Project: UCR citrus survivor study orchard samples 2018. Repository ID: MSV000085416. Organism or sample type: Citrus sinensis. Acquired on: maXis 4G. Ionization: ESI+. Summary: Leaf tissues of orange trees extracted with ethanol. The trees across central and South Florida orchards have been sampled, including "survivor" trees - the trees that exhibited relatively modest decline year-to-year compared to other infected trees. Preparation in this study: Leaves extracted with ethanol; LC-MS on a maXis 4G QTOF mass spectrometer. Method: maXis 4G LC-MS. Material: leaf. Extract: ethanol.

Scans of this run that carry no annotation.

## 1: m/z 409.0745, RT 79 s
peak_mz | Relative intensity %
81.032 | 3
105.036 | 5
117.036 | 5
118.037 | 4
120.083 | 4
127.046 | 3
136.066 | 4
144.105 | 4
145.029 | 21
145.050 | 5
149.060 | 6
162.053 | 3
163.042 | 3
165.054 | 3
172.900 | 3
177.054 | 29
178.058 | 11
179.058 | 4
185.080 | 3
194.089 | 3
199.037 | 24
215.019 | 4
233.026 | 28
234.034 | 5
235.035 | 4
236.991 | 3
246.076 | 4
250.165 | 3
251.010 | 4
265.156 | 3
281.093 | 4
325.003 | 3
333.053 | 3
340.996 | 3
407.142 | 3
409.074 | 100

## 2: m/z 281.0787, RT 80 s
peak_mz | Relative intensity %
99.043 | 9
105.033 | 27
112.081 | 9
115.085 | 8
117.071 | 9
120.080 | 18
121.027 | 8
121.085 | 11
136.077 | 17
150.029 | 11
152.075 | 9
159.082 | 9
161.141 | 15
170.998 | 9
173.046 | 9
174.056 | 10
177.055 | 15
178.053 | 18
182.080 | 9
189.101 | 11
192.072 | 11
201.039 | 9
203.054 | 15
205.099 | 8
208.054 | 8
220.046 | 9
237.123 | 8
242.196 | 8
246.072 | 15
247.073 | 18
247.091 | 13
263.145 | 19
264.134 | 14
278.733 | 9
279.053 | 9
281.079 | 100

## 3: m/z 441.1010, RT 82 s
peak_mz | Relative intensity %
86.095 | 3
97.027 | 4
105.017 | 4
115.085 | 5
117.077 | 3
127.035 | 4
145.027 | 4
145.052 | 3
146.026 | 3
173.079 | 4
177.055 | 15
179.047 | 4
192.038 | 13
192.064 | 10
193.049 | 8
210.058 | 3
220.112 | 3
229.088 | 6
231.095 | 3
236.093 | 3
247.137 | 4
265.154 | 6
271.040 | 8
274.077 | 5
278.186 | 3
283.175 | 3
303.161 | 3
319.179 | 3
321.199 | 4
349.186 | 7
366.089 | 3
390.055 | 3
397.109 | 14
439.162 | 4
439.229 | 11
441.101 | 100

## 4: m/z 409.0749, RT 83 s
peak_mz | Relative intensity %
87.006 | 4
96.053 | 3
98.060 | 3
105.031 | 5
119.036 | 3
121.063 | 3
127.044 | 4
135.040 | 3
136.062 | 12
139.037 | 3
145.029 | 10
160.076 | 3
163.039 | 4
177.055 | 25
178.059 | 8
189.066 | 3
199.036 | 21
199.983 | 3
200.041 | 3
205.115 | 3
211.109 | 3
215.027 | 3
226.086 | 2
233.028 | 23
247.138 | 6
251.000 | 3
256.011 | 3
279.001 | 2
281.122 | 3
325.086 | 3
367.096 | 3
387.114 | 4
391.066 | 5
407.116 | 5
407.182 | 5
409.077 | 100

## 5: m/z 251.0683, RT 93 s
peak_mz | Relative intensity %
86.096 | 8
86.994 | 5
95.012 | 4
97.108 | 4
105.033 | 4
109.031 | 7
111.083 | 6
114.930 | 4
117.070 | 5
121.034 | 4
123.042 | 5
127.041 | 4
134.050 | 4
144.992 | 6
145.049 | 5
145.099 | 4
149.060 | 12
158.096 | 6
167.030 | 4
172.002 | 4
172.089 | 4
173.098 | 4
184.051 | 4
185.167 | 4
189.016 | 4
189.076 | 5
195.063 | 8
198.975 | 7
214.121 | 4
217.052 | 5
217.074 | 5
221.077 | 4
225.030 | 4
230.063 | 5
249.030 | 8
251.069 | 100

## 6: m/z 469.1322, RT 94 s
peak_mz | Relative intensity %
85.028 | 5
129.052 | 3
147.071 | 3
163.039 | 72
164.042 | 3
175.039 | 4
177.052 | 4
189.054 | 4
229.085 | 24
243.102 | 10
245.116 | 10
317.087 | 16
325.091 | 7
467.158 | 3
467.199 | 4
469.132 | 100

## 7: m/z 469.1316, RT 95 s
peak_mz | Relative intensity %
85.030 | 5
129.055 | 9
147.065 | 5
163.039 | 100
164.044 | 5
229.086 | 11
245.114 | 6
317.082 | 12
325.091 | 6
469.132 | 62

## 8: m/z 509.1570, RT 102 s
peak_mz | Relative intensity %
121.028 | 5
177.056 | 8
178.059 | 4
207.068 | 9
235.101 | 5
251.068 | 55
252.069 | 9
265.090 | 10
267.103 | 4
269.082 | 7
281.079 | 100
282.080 | 7
299.089 | 16
322.104 | 4

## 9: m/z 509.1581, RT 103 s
peak_mz | Relative intensity %
127.038 | 4
145.048 | 7
160.121 | 4
177.052 | 10
223.098 | 11
251.071 | 42
252.075 | 7
265.085 | 15
269.077 | 15
281.079 | 100
282.083 | 18
299.090 | 26
506.221 | 6

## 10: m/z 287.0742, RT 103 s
peak_mz | Relative intensity %
109.032 | 7
117.030 | 5
119.051 | 8
123.116 | 7
140.989 | 6
152.051 | 6
153.019 | 6
154.023 | 6
155.106 | 6
160.990 | 13
167.016 | 5
167.148 | 9
180.035 | 6
181.073 | 8
188.073 | 8
189.049 | 11
194.094 | 6
195.031 | 16
202.093 | 8
213.057 | 9
229.084 | 29
230.098 | 10
231.042 | 6
239.008 | 6
240.962 | 6
248.061 | 6
251.094 | 7
257.067 | 5
266.072 | 14
267.104 | 9
268.128 | 11
270.186 | 5
271.092 | 6
275.060 | 9
275.082 | 8
287.075 | 100

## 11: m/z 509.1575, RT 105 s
peak_mz | Relative intensity %
143.083 | 4
145.028 | 6
145.048 | 6
151.039 | 11
161.062 | 5
177.055 | 11
178.058 | 9
207.064 | 8
208.077 | 5
209.081 | 5
211.133 | 7
245.116 | 4
251.067 | 58
252.066 | 5
265.084 | 14
266.084 | 6
267.100 | 5
269.084 | 7
281.078 | 100
282.083 | 14
292.084 | 4
299.088 | 28
300.091 | 4
321.094 | 5
322.102 | 5
393.156 | 4
507.236 | 6

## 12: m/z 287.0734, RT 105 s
peak_mz | Relative intensity %
85.027 | 5
99.042 | 4
115.040 | 4
124.996 | 4
149.069 | 4
153.019 | 5
153.050 | 5
158.994 | 4
161.062 | 4
177.052 | 12
179.050 | 4
183.081 | 4
183.103 | 6
186.112 | 10
194.087 | 6
207.066 | 6
211.074 | 4
212.078 | 5
216.079 | 4
229.088 | 26
230.089 | 9
241.039 | 4
241.083 | 4
243.065 | 7
243.149 | 9
253.080 | 4
257.065 | 4
259.141 | 5
266.072 | 5
268.147 | 6
269.124 | 12
271.061 | 5
271.143 | 4
275.027 | 4
275.071 | 8
287.075 | 100

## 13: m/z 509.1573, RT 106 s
peak_mz | Relative intensity %
143.083 | 4
145.029 | 5
151.038 | 6
152.069 | 5
177.056 | 27
178.058 | 4
181.081 | 5
209.083 | 6
229.085 | 6
251.069 | 50
252.068 | 12
265.087 | 10
269.078 | 5
281.079 | 100
282.082 | 21
299.089 | 20
337.087 | 4
339.104 | 7

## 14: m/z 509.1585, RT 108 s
peak_mz | Relative intensity %
103.038 | 5
121.099 | 5
145.028 | 9
147.047 | 5
152.070 | 5
161.061 | 4
167.106 | 4
170.081 | 6
177.055 | 18
178.056 | 5
188.073 | 5
191.064 | 5
207.066 | 9
209.083 | 6
219.096 | 4
229.087 | 7
251.068 | 48
252.074 | 12
259.099 | 8
265.081 | 7
281.080 | 100
282.084 | 25
299.091 | 26
300.093 | 6
405.204 | 4
490.162 | 4
507.273 | 6

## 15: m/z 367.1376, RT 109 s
peak_mz | Relative intensity %
102.055 | 3
119.048 | 5
127.000 | 14
145.029 | 8
147.044 | 9
160.096 | 4
167.107 | 4
167.141 | 3
175.040 | 15
177.056 | 25
178.061 | 3
191.105 | 3
205.124 | 8
207.066 | 15
213.049 | 3
217.086 | 3
263.126 | 60
264.132 | 4
305.142 | 6
320.152 | 4
336.127 | 3
365.267 | 6
367.138 | 100

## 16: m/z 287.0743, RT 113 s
peak_mz | Relative intensity %
105.071 | 3
117.061 | 3
119.047 | 3
129.087 | 3
133.062 | 3
148.973 | 3
156.076 | 3
159.041 | 3
163.037 | 3
170.086 | 3
172.075 | 3
175.037 | 3
185.038 | 3
198.079 | 3
198.164 | 4
203.059 | 7
213.053 | 4
215.063 | 3
218.084 | 7
219.074 | 3
220.061 | 6
224.031 | 5
229.089 | 23
233.081 | 3
233.120 | 3
235.077 | 3
241.100 | 3
242.077 | 4
263.005 | 3
265.060 | 7
269.133 | 3
274.090 | 5
275.077 | 12
279.034 | 3
285.082 | 3
287.075 | 100

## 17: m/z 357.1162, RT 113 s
peak_mz | Relative intensity %
85.030 | 4
127.040 | 4
145.028 | 13
149.059 | 4
177.055 | 86
178.058 | 6
243.051 | 5
289.058 | 6
313.126 | 11
339.116 | 6
357.118 | 100

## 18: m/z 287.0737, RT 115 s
peak_mz | Relative intensity %
115.086 | 16
118.024 | 13
119.045 | 10
131.006 | 9
131.088 | 10
133.102 | 12
160.078 | 9
168.083 | 10
170.999 | 12
175.035 | 16
183.140 | 10
185.061 | 10
188.074 | 13
206.083 | 11
211.114 | 10
213.038 | 9
218.080 | 14
221.057 | 9
225.171 | 11
227.117 | 16
229.085 | 100
230.099 | 17
235.055 | 9
241.055 | 9
242.085 | 29
245.029 | 10
246.119 | 13
247.071 | 13
266.069 | 25
267.034 | 19
267.102 | 9
269.207 | 16
272.131 | 27
275.085 | 19
278.058 | 10
287.074 | 66

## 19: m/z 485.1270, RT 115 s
peak_mz | Relative intensity %
128.070 | 16
145.027 | 5
175.039 | 4
185.042 | 5
217.086 | 5
227.068 | 4
229.054 | 6
229.085 | 33
243.096 | 9
259.096 | 63
260.100 | 10
317.082 | 12
331.101 | 15
332.134 | 5
453.097 | 25
483.147 | 100
485.131 | 52

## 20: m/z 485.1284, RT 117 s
peak_mz | Relative intensity %
128.069 | 14
156.076 | 4
175.036 | 5
177.055 | 10
201.054 | 6
205.045 | 4
207.063 | 12
213.054 | 5
217.050 | 5
217.078 | 5
229.051 | 5
229.085 | 28
230.089 | 7
243.101 | 14
252.085 | 4
259.097 | 94
260.102 | 9
314.119 | 5
317.086 | 16
322.133 | 5
325.110 | 4
331.101 | 5
332.132 | 19
453.100 | 18
454.102 | 6
483.149 | 100
485.129 | 98

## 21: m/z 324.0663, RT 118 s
peak_mz | Relative intensity %
99.046 | 7
105.033 | 13
131.052 | 7
147.118 | 7
152.018 | 14
160.005 | 8
175.042 | 9
175.112 | 7
177.042 | 7
178.053 | 16
178.080 | 7
185.061 | 15
202.061 | 7
203.031 | 15
204.038 | 8
211.078 | 21
212.916 | 8
216.040 | 7
217.052 | 7
221.038 | 26
225.098 | 10
227.069 | 8
229.052 | 8
239.072 | 57
253.084 | 12
255.066 | 12
259.094 | 7
261.084 | 7
271.096 | 39
281.079 | 45
282.080 | 12
285.116 | 17
297.111 | 33
299.090 | 13
322.199 | 8
324.066 | 100

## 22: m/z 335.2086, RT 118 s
peak_mz | Relative intensity %
87.007 | 14
107.086 | 6
119.050 | 5
127.038 | 17
133.069 | 5
137.059 | 7
137.094 | 6
142.139 | 5
145.030 | 12
149.097 | 10
151.074 | 8
153.090 | 22
159.079 | 6
165.091 | 10
167.069 | 7
175.037 | 11
177.054 | 75
177.093 | 7
179.064 | 8
181.067 | 6
189.041 | 11
195.103 | 39
204.099 | 7
207.062 | 12
221.077 | 5
231.056 | 9
248.130 | 28
259.073 | 6
265.095 | 5
281.102 | 5
299.116 | 17
300.119 | 10
317.117 | 11
318.169 | 7
333.188 | 8
335.210 | 100

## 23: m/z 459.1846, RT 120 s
peak_mz | Relative intensity %
175.039 | 8
214.062 | 4
229.086 | 100
230.090 | 18
415.195 | 11
457.168 | 9
457.245 | 9
459.186 | 34

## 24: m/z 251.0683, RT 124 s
peak_mz | Relative intensity %
79.057 | 4
82.072 | 4
85.034 | 4
93.069 | 11
100.049 | 5
100.978 | 5
105.019 | 4
111.984 | 4
115.051 | 3
118.041 | 5
121.026 | 4
122.103 | 3
123.079 | 4
124.029 | 4
125.100 | 3
126.078 | 3
147.053 | 3
150.119 | 4
152.064 | 3
158.074 | 10
160.053 | 4
162.970 | 5
171.078 | 4
177.063 | 4
177.121 | 4
183.083 | 4
189.005 | 4
193.051 | 5
195.063 | 7
200.154 | 3
206.091 | 6
215.079 | 4
230.061 | 4
235.168 | 5
243.100 | 4
251.070 | 100

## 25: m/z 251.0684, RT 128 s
peak_mz | Relative intensity %
79.055 | 6
86.033 | 4
100.048 | 3
107.084 | 3
116.986 | 4
124.951 | 4
127.046 | 4
133.037 | 4
143.087 | 4
145.052 | 5
146.060 | 6
147.036 | 3
147.077 | 4
152.064 | 3
161.007 | 4
168.058 | 8
169.092 | 4
170.997 | 6
171.045 | 3
171.075 | 4
179.066 | 4
181.063 | 3
186.006 | 5
187.066 | 4
189.012 | 4
189.090 | 3
189.125 | 3
195.064 | 6
201.051 | 3
202.107 | 4
204.078 | 4
224.076 | 4
233.125 | 5
233.939 | 4
249.113 | 5
251.068 | 100

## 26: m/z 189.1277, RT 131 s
peak_mz | Relative intensity %
92.110 | 9
111.078 | 13
118.063 | 14
119.087 | 12
121.028 | 9
123.077 | 8
129.069 | 15
130.074 | 13
131.051 | 29
131.963 | 12
133.067 | 13
134.068 | 10
140.075 | 12
143.086 | 23
147.067 | 12
147.116 | 15
153.995 | 15
156.096 | 8
160.980 | 10
170.128 | 15
171.121 | 12
174.068 | 25
183.042 | 8
189.129 | 100

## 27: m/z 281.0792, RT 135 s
peak_mz | Relative intensity %
98.977 | 8
105.029 | 8
105.046 | 8
109.068 | 7
119.085 | 6
123.052 | 8
128.065 | 6
128.987 | 8
135.042 | 29
135.122 | 10
139.040 | 10
152.974 | 10
156.052 | 7
156.085 | 9
164.092 | 10
165.050 | 7
166.118 | 6
167.032 | 7
178.036 | 7
185.040 | 7
203.106 | 7
208.819 | 28
213.039 | 8
213.998 | 5
221.124 | 8
229.091 | 9
233.094 | 10
237.022 | 6
237.165 | 10
252.091 | 11
264.134 | 7
271.102 | 9
273.117 | 7
273.215 | 10
278.077 | 8
281.080 | 100

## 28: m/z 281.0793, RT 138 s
peak_mz | Relative intensity %
87.047 | 34
105.031 | 5
120.080 | 18
123.116 | 14
134.004 | 23
138.054 | 16
145.026 | 14
145.099 | 20
149.026 | 16
151.063 | 14
153.010 | 15
153.066 | 14
158.993 | 17
176.046 | 11
177.058 | 64
182.077 | 9
182.990 | 12
187.055 | 16
189.089 | 16
198.024 | 11
202.038 | 12
205.001 | 11
205.031 | 10
211.106 | 14
215.046 | 16
217.070 | 15
225.173 | 14
230.059 | 11
241.066 | 6
251.006 | 10
251.054 | 19
257.194 | 11
265.074 | 16
265.141 | 11
267.058 | 16
281.076 | 100

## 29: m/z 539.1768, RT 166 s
peak_mz | Relative intensity %
121.028 | 28
122.033 | 4
205.089 | 6
207.066 | 9
223.097 | 100
224.102 | 12
367.139 | 9
385.148 | 27
386.155 | 6

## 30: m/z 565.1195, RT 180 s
peak_mz | Relative intensity %
127.040 | 4
177.055 | 17
207.065 | 5
302.044 | 10
317.067 | 100
318.070 | 22
319.075 | 5

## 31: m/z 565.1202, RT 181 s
peak_mz | Relative intensity %
127.040 | 5
147.045 | 9
175.040 | 5
177.054 | 8
207.066 | 22
208.068 | 5
302.041 | 9
317.067 | 100
318.069 | 19

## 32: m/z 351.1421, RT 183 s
peak_mz | Relative intensity %
105.033 | 4
118.039 | 4
123.055 | 18
132.996 | 6
137.061 | 4
153.017 | 17
164.147 | 5
175.041 | 5
177.051 | 3
183.102 | 5
187.071 | 4
188.987 | 4
191.141 | 5
207.069 | 5
228.050 | 5
248.096 | 4
251.128 | 4
261.002 | 5
263.078 | 5
271.136 | 3
272.801 | 8
273.033 | 9
273.129 | 7
279.031 | 4
285.053 | 4
293.137 | 3
295.078 | 5
300.234 | 3
305.110 | 3
319.072 | 6
323.025 | 3
328.085 | 5
349.041 | 3
349.143 | 27
349.282 | 7
351.146 | 100

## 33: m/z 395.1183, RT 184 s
peak_mz | Relative intensity %
109.070 | 6
127.038 | 8
145.025 | 6
147.042 | 9
151.077 | 7
151.111 | 6
153.019 | 71
161.063 | 6
167.006 | 6
169.070 | 7
177.004 | 8
185.016 | 14
194.999 | 9
203.022 | 16
203.068 | 6
211.045 | 6
221.008 | 6
231.016 | 13
263.046 | 8
273.074 | 100
274.031 | 6
274.080 | 25
275.080 | 13
311.043 | 10
313.065 | 9
317.054 | 8
319.029 | 7
329.019 | 6
329.063 | 9
331.032 | 7
347.045 | 9
364.103 | 8
365.058 | 8
365.078 | 6
366.049 | 6
389.069 | 6

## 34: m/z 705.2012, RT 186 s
peak_mz | Relative intensity %
129.055 | 2
137.058 | 1
145.027 | 4
147.045 | 2
175.038 | 5
177.052 | 8
191.078 | 2
207.063 | 8
208.067 | 3
209.067 | 1
231.064 | 2
246.051 | 2
251.069 | 13
269.080 | 3
275.072 | 1
303.054 | 2
305.081 | 2
307.096 | 2
337.094 | 2
347.046 | 2
391.094 | 2
451.133 | 2
523.158 | 1
553.154 | 36
554.104 | 1
554.157 | 12
555.153 | 2
673.169 | 3
674.184 | 2
688.254 | 2
703.221 | 3
705.204 | 100

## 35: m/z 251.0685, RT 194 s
peak_mz | Relative intensity %
87.997 | 2
98.975 | 7
111.044 | 7
143.003 | 3
158.107 | 4
163.110 | 4
181.083 | 6
182.043 | 5
193.082 | 4
195.066 | 12
202.101 | 4
203.990 | 7
222.797 | 3
229.082 | 4
237.035 | 5
251.069 | 100

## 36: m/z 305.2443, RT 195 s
peak_mz | Relative intensity %
114.090 | 5
132.103 | 100
133.105 | 8
137.061 | 5
144.101 | 11
161.133 | 4
177.056 | 18
200.165 | 62
219.056 | 5
239.023 | 6
290.081 | 4
305.245 | 81

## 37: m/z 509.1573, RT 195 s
peak_mz | Relative intensity %
85.028 | 6
86.094 | 5
136.075 | 4
137.061 | 5
145.030 | 17
147.046 | 6
167.074 | 5
177.055 | 66
178.063 | 7
190.063 | 8
199.149 | 4
205.067 | 4
221.083 | 9
222.084 | 4
229.083 | 11
242.117 | 4
251.070 | 44
252.072 | 16
265.087 | 17
267.069 | 4
267.093 | 9
269.074 | 10
281.080 | 100
282.083 | 7
299.089 | 32
319.052 | 4
337.058 | 14
339.179 | 8
369.119 | 4
373.113 | 4
393.122 | 8
423.115 | 5
507.213 | 14

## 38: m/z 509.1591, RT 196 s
peak_mz | Relative intensity %
117.033 | 10
127.039 | 9
145.028 | 18
149.058 | 5
175.039 | 7
177.054 | 93
178.057 | 7
199.035 | 19
207.068 | 12
208.069 | 5
215.015 | 7
221.082 | 8
222.084 | 5
251.066 | 52
252.075 | 7
258.076 | 5
265.085 | 24
267.101 | 6
281.079 | 100
281.144 | 6
282.085 | 14
299.090 | 18
300.103 | 7
311.059 | 5
319.043 | 7
337.051 | 32
339.185 | 7
369.127 | 4
444.100 | 5
507.214 | 14

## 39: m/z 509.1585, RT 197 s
peak_mz | Relative intensity %
117.034 | 4
145.030 | 12
177.056 | 67
199.038 | 9
207.064 | 9
208.073 | 5
251.068 | 36
252.075 | 6
265.084 | 11
267.103 | 4
269.078 | 8
281.079 | 100
282.080 | 19
299.090 | 20
337.053 | 19
506.170 | 13
507.181 | 9
507.220 | 22

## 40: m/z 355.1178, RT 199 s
peak_mz | Relative intensity %
88.888 | 23
119.049 | 20
130.062 | 22
137.060 | 47
145.029 | 28
147.046 | 22
149.057 | 23
161.131 | 19
177.052 | 31
181.009 | 19
189.064 | 23
191.069 | 34
194.078 | 26
195.067 | 35
201.054 | 96
205.048 | 39
206.070 | 47
230.075 | 25
234.063 | 39
237.061 | 21
251.072 | 23
262.068 | 45
263.077 | 29
265.150 | 20
267.096 | 24
289.055 | 19
290.057 | 50
293.077 | 24
305.080 | 67
306.086 | 73
325.113 | 36
330.113 | 20
337.108 | 100
338.112 | 34
350.080 | 20
355.120 | 72
